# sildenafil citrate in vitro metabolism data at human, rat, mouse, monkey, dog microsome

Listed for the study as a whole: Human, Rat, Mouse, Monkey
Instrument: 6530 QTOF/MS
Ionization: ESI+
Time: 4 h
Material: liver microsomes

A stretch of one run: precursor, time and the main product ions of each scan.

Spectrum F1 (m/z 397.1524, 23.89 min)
[[101.0218, 134] [123.0773, 275] [136.0565, 304] [147.0307, 223] [150.9622, 108] [157.0913, 777] [165.8437, 192] [167.0493, 128] [176.8894, 197] [186.9349, 414] [197.2060, 83] [209.1625, 115] [209.9037, 313] [218.9389, 445] [220.0509, 322] [222.8703, 203] [225.0906, 117] [229.9546, 88] [260.8986, 449] [262.0345, 99] [266.8875, 581] [280.8893, 587] [284.6872, 88] [292.8478, 230] [314.8499, 999] [340.9041, 708] [360.8495, 240] [385.1278, 319]]

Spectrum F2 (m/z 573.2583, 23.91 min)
[[167.0636, 7] [253.1038, 20] [271.1146, 39] [272.1157, 8] [309.1585, 9] [325.1308, 14] [328.1116, 8] [343.1378, 243] [344.1396, 62] [394.1514, 9] [477.0488, 15] [485.2033, 21] [486.2064, 10] [501.2349, 97] [502.2413, 23] [503.2448, 9] [519.2426, 8] [573.2582, 999]]

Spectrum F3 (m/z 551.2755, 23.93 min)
[[100.0470, 999] [101.1039, 152] [137.0969, 111] [138.0150, 127] [167.9810, 445] [189.9625, 85] [214.0746, 102] [226.9776, 381] [231.0777, 155] [261.9760, 360] [265.0900, 153] [266.9861, 604] [280.0589, 179] [300.9690, 311] [305.0524, 161] [319.8639, 321] [326.8333, 186] [384.8747, 191] [385.7427, 154] [390.7925, 247] [405.1680, 434] [447.2610, 146] [454.7566, 119] [465.2206, 107] [516.7656, 144] [533.2464, 127] [533.3369, 153] [536.2096, 86]]

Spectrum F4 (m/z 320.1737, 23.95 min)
[[100.0474, 999] [113.9483, 216] [121.0676, 46] [123.0820, 84] [125.0619, 316] [132.9177, 98] [132.9724, 285] [140.9199, 502] [144.9333, 256] [149.9400, 122] [156.8846, 201] [160.9557, 60] [161.9122, 104] [162.8288, 115] [163.8373, 147] [164.9212, 142] [166.9264, 147] [172.9362, 165] [173.8939, 225] [187.9250, 112] [198.9388, 216] [200.9405, 166] [201.8538, 52] [202.9058, 87] [203.0579, 94] [226.8717, 294] [300.7748, 95] [316.0615, 52]]

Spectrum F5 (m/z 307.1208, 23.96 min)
[[102.0484, 60] [103.0578, 76] [105.0339, 50] [105.0733, 57] [113.0167, 68] [118.0414, 230] [127.0437, 54] [133.0262, 67] [133.0654, 409] [133.9962, 68] [138.0180, 75] [146.0370, 223] [149.0189, 125] [149.0493, 34] [158.0267, 41] [161.0585, 175] [165.0135, 42] [168.0554, 89] [173.0659, 82] [174.0265, 184] [189.0567, 278] [202.0284, 526] [203.0335, 158] [214.0484, 121] [216.9988, 86] [217.0505, 999] [219.0645, 45] [288.9156, 49]]

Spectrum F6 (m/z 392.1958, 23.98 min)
[[100.0478, 999] [105.8595, 33] [111.8900, 182] [117.0376, 55] [121.0842, 213] [125.0953, 259] [140.9102, 43] [146.9748, 359] [163.0684, 229] [165.0711, 102] [168.8688, 75] [176.0572, 43] [186.9234, 147] [194.9815, 36] [211.9285, 61] [214.8521, 86] [231.9438, 320] [236.9919, 43] [237.0214, 32] [238.8955, 231] [241.0309, 32] [241.9056, 89] [251.0873, 39] [254.7758, 33] [260.9020, 99] [285.0563, 112] [327.2845, 31] [383.2755, 32]]

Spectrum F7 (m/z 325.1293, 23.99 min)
[[109.0906, 63] [122.9363, 450] [123.0754, 219] [127.8732, 541] [129.9732, 537] [135.8181, 80] [144.9379, 646] [151.0538, 79] [152.9016, 416] [155.9260, 233] [156.9501, 100] [158.8797, 416] [170.9905, 56] [172.8590, 350] [180.9740, 317] [181.8932, 86] [183.0996, 122] [183.9161, 381] [184.8946, 148] [185.0089, 59] [196.9671, 113] [198.9542, 70] [200.9236, 272] [202.9138, 999] [237.9807, 100] [244.8754, 66] [256.9361, 55] [264.1932, 63]]

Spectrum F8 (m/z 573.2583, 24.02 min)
[[100.0459, 14] [271.1230, 40] [343.1389, 426] [344.1431, 48] [346.1419, 13] [413.1914, 15] [429.2083, 16] [457.2077, 14] [485.1998, 19] [501.2348, 116] [502.2363, 51] [504.2321, 13] [573.2579, 999]]

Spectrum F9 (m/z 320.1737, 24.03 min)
[[100.0466, 550] [100.1145, 95] [101.0456, 176] [106.0515, 832] [113.0192, 211] [113.1137, 127] [114.9651, 388] [121.0540, 999] [124.0792, 301] [124.9885, 542] [125.0638, 527] [132.9852, 279] [139.0320, 410] [148.8421, 255] [150.8360, 330] [159.1168, 165] [159.9036, 155] [172.9268, 344] [186.9169, 169] [202.0233, 288] [202.9073, 179] [213.0654, 215] [217.0592, 893] [219.1700, 216] [225.9272, 322] [227.1770, 286] [261.8995, 347] [286.7591, 278]]

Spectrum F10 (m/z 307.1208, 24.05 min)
[[100.9379, 97] [103.0552, 268] [105.0681, 167] [115.0553, 154] [118.0404, 487] [118.9174, 91] [119.0400, 136] [129.9378, 66] [130.9577, 69] [133.0665, 774] [133.9966, 87] [146.0383, 446] [150.8791, 124] [159.9554, 171] [160.9985, 101] [161.0602, 719] [163.0634, 76] [178.0547, 67] [184.0453, 81] [184.8919, 77] [189.0577, 406] [190.0603, 110] [202.0252, 522] [202.9108, 197] [217.0486, 999] [218.0535, 405] [219.0660, 147] [229.0505, 95]]

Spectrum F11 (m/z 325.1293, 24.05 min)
[[104.9550, 406] [105.0317, 666] [119.0580, 80] [123.1176, 235] [126.8785, 111] [129.0364, 61] [129.1356, 66] [134.9746, 278] [136.9314, 257] [138.9161, 132] [142.0569, 414] [144.9570, 438] [167.9808, 328] [172.9325, 82] [176.9865, 228] [177.1211, 167] [178.0731, 68] [181.0824, 80] [184.8933, 249] [187.0718, 207] [187.1158, 75] [190.1905, 65] [196.9694, 87] [202.9110, 999] [220.9124, 218] [290.1313, 65] [303.3738, 72] [320.3728, 59]]

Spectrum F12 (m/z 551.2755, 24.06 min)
[[100.0488, 999] [111.0797, 167] [125.9153, 80] [161.0803, 409] [161.1359, 103] [177.0976, 146] [191.9482, 78] [245.1147, 405] [255.9011, 198] [290.8919, 77] [295.7356, 121] [306.8653, 635] [320.0652, 80] [327.1238, 302] [335.7192, 86] [345.7093, 83] [348.3634, 158] [351.1892, 306] [372.8614, 124] [375.7831, 266] [381.1844, 199] [389.2358, 78] [403.9653, 77] [434.1722, 454] [449.7572, 84] [509.2247, 223] [523.4729, 72] [539.3032, 78]]
